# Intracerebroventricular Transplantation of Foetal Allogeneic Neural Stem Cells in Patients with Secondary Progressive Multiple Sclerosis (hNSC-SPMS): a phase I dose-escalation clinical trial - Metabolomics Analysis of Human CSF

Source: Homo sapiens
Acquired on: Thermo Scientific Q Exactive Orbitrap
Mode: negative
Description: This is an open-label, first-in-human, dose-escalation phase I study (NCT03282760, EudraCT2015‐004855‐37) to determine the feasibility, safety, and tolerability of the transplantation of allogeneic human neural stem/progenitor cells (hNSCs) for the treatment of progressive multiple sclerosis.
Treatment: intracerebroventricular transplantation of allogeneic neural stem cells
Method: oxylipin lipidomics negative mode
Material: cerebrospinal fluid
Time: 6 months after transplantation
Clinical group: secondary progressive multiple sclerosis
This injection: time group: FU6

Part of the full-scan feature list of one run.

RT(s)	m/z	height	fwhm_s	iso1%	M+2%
35	306.990	5.7e4	2	-	-
35	326.904	3.3e5	2	-	-
35	171.027	2.6e5	2	-	-
35	680.884	2.5e5	2	41	33
35	433.875	1.9e5	2	-	-
35	748.871	1.7e5	2	-	-
35	297.901	1.7e5	2	-	-
35	501.863	1.5e5	2	-	-
35	258.916	1.5e5	2	-	-
35	254.926	1.5e5	2	-	-
35	462.879	1.4e5	2	-	-
35	329.902	1.4e5	2	-	-
35	637.837	1.3e5	2	-	-
35	598.853	1.3e5	1	-	-
35	569.850	1.3e5	2	-	-
35	530.866	1.2e5	1	-	-
35	261.914	1.0e5	2	-	-
35	371.901	8.9e4	2	-	-
35	129.975	7.4e4	1	-	-
35	337.893	7.3e4	2	-	-
35	342.873	7.0e4	1	-	-
35	196.971	6.9e4	2	-	-
35	154.995	5.6e4	2	-	-
35	142.995	5.5e4	2	-	-
35	346.958	5.5e4	1	-	-
35	222.049	5.4e4	2	-	-
35	533.864	5.3e4	1	-	-
35	336.942	5.2e4	1	-	-
35	668.840	4.8e4	1	-	-
35	224.032	4.6e4	6	-	-
35	116.933	4.0e4	2	-	-
36	397.889	3.1e5	2	-	-
36	428.962	2.9e5	2	-	-
36	396.891	1.8e5	2	-	-
36	254.917	1.8e5	3	-	-
36	224.999	1.4e5	4	-	-
36	322.914	1.3e5	2	-	-
36	322.904	1.2e5	2	-	-
36	666.841	1.1e5	2	-	-
36	526.865	9.1e4	1	-	-
36	328.904	8.8e4	2	-	-
36	734.828	8.2e4	2	-	-
36	358.959	8.0e4	2	-	-
36	290.971	7.4e4	2	-	-
36	458.875	6.9e4	4	-	-
36	507.876	6.6e4	1	-	-
36	464.879	6.2e4	2	-	-
36	601.852	6.2e4	1	-	-
36	532.866	5.1e4	2	-	-
36	278.971	4.4e4	1	-	-
36	564.938	3.4e5	2	-	-
36	700.913	2.5e5	2	-	-
36	781.863	2.4e5	1	-	-
36	768.900	1.7e5	2	-	-
36	578.953	1.6e5	2	-	-
36	581.141	1.4e5	37	-	-
36	417.048	1.1e5	2	-	-
36	213.085	1.1e5	2	-	-
36	145.097	8.9e4	3	-	-
36	730.829	8.0e4	1	-	-
36	349.061	8.0e4	1	-	-
36	782.916	7.5e4	1	-	-
36	445.055	7.0e4	2	-	-
36	581.029	6.8e4	2	-	-
36	304.948	6.6e4	1	-	-
36	465.876	6.5e4	1	-	-
36	513.041	6.3e4	1	-	-
36	600.854	6.2e4	1	-	-
36	439.889	6.1e4	2	-	-
36	485.035	5.7e4	2	-	-
36	426.946	5.0e4	1	-	-
36	468.897	3.1e5	1	-	-
36	690.880	2.0e5	1	-	-
36	650.867	1.7e5	2	-	-
36	400.909	1.6e5	1	-	-
36	718.854	1.5e5	2	-	-
36	582.880	1.4e5	2	-	-
36	786.842	1.2e5	2	-	-
36	242.943	1.2e5	3	-	-
36	514.893	1.2e5	2	-	-
36	317.538	1.1e5	1	-	-
36	446.906	9.9e4	2	-	-
36	621.011	9.1e4	1	-	-
36	553.024	8.9e4	1	-	-
36	131.081	6.8e4	2	-	-
37	420.900	2.7e5	1	-	-
37	488.887	2.5e5	1	-	-
37	344.880	3.3e5	2	-	-
38	274.896	3.2e5	2	-	-
38	332.855	2.4e5	2	-	-
38	334.852	2.2e5	2	-	-
38	544.745	1.8e5	2	-	-
38	774.583	1.7e5	2	-	-
38	784.612	1.4e5	2	-	-
38	358.843	3.4e5	2	-	-
38	660.662	3.4e5	2	-	-
38	716.625	3.2e5	2	-	-
38	266.864	2.5e5	4	-	-
38	714.628	2.5e5	2	-	-
38	236.856	2.5e5	13	-	-
38	282.958	2.4e5	2	-	-
38	206.908	2.3e5	4	-	-
38	400.872	2.3e5	3	-	-
38	654.672	2.3e5	2	-	-
38	244.888	2.2e5	2	-	-
38	718.621	2.1e5	2	-	-
38	176.900	2.1e5	2	-	-
38	766.551	2.0e5	2	-	-
38	292.853	2.0e5	2	-	-
38	149.949	1.9e5	4	-	-
38	764.554	1.9e5	2	-	-
38	350.946	1.9e5	2	-	-
38	292.818	1.8e5	3	-	-
38	294.815	1.7e5	4	-	-
38	632.707	1.7e5	2	-	-
38	186.929	1.5e5	4	-	-
38	584.777	1.5e5	2	-	-
38	606.652	1.3e5	2	-	-
38	408.904	1.2e5	2	-	-
38	786.608	1.1e5	2	-	-
38	488.735	1.1e5	2	-	-
38	704.599	3.3e5	2	-	-
38	476.757	3.3e5	2	-	-
38	213.049	3.2e5	3	-	-
38	644.643	3.1e5	2	-	-
38	274.926	3.0e5	2	-	-
38	232.897	3.0e5	3	-	-
38	342.914	3.0e5	2	-	-
38	602.704	2.8e5	2	-	-
38	708.593	2.7e5	3	-	-
38	262.930	2.6e5	3	-	-
38	324.823	2.6e5	4	-	-
38	398.875	2.5e5	2	-	-
38	594.672	2.4e5	2	-	-
38	594.625	2.3e5	3	-	-
38	260.964	2.3e5	3	-	-
38	700.560	2.3e5	3	-	-
38	516.789	2.2e5	2	-	-
38	408.770	2.2e5	4	-	-
38	264.867	2.1e5	4	-	-
38	574.749	1.9e5	2	-	-
38	756.523	1.9e5	4	-	-
38	120.954	1.9e5	5	-	-
38	164.909	1.9e5	3	-	-
38	458.831	1.9e5	2	-	-
38	350.811	1.8e5	3	-	-
38	480.705	1.8e5	3	-	-
38	652.631	1.6e5	2	-	-
38	270.980	1.6e5	1	-	-
38	468.726	1.5e5	4	-	-
38	634.703	1.5e5	1	-	-
38	682.633	1.4e5	2	-	-
38	386.925	1.4e5	2	-	-
38	604.654	1.4e5	2	-	-
38	518.786	1.4e5	1	-	-
38	548.692	1.3e5	1	-	-
38	262.961	1.3e5	2	-	-
38	642.736	1.1e5	2	-	-
39	143.034	3.2e5	3	-	-
39	334.882	2.5e5	3	-	-
39	754.526	2.1e5	3	-	-
39	634.613	2.1e5	6	-	-
39	214.970	1.9e5	4	-	-
39	538.663	1.7e5	3	-	-
39	536.666	1.7e5	4	-	-
39	598.621	1.7e5	2	-	-
39	576.745	1.5e5	1	-	-
39	322.826	1.5e5	3	-	-
39	388.922	1.4e5	1	-	-
39	326.820	1.2e5	2	-	-
39	694.570	3.2e5	5	-	-
39	526.684	3.1e5	3	-	-
39	596.622	2.6e5	4	-	-
39	622.678	2.4e5	2	-	-
39	478.708	2.0e5	4	-	-
39	264.928	1.8e5	2	-	-
39	392.841	1.6e5	6	-	-
39	662.573	1.5e5	2	-	-
39	249.013	1.3e5	2	-	-
39	588.592	3.2e5	5	-	-
39	642.601	3.0e5	4	-	-
39	257.075	2.1e5	2	-	-
39	659.556	1.8e5	3	-	-
39	296.801	1.8e5	4	-	-
39	446.805	1.6e5	6	-	-
39	316.791	1.6e5	5	-	-
39	633.594	1.6e5	2	-	-
39	254.899	1.4e5	3	-	-
39	663.572	1.4e5	2	-	-
39	352.774	1.3e5	12	-	-
39	586.641	1.2e5	3	-	-
40	653.543	3.4e5	4	-	-
40	744.499	3.0e5	6	-	-
40	654.541	3.0e5	4	68	-
40	530.631	2.8e5	5	-	-
40	518.652	2.7e5	5	-	-
40	658.556	2.6e5	4	-	-
40	657.559	2.5e5	3	-	-
40	624.584	2.4e5	5	-	-
40	634.569	2.3e5	6	-	-
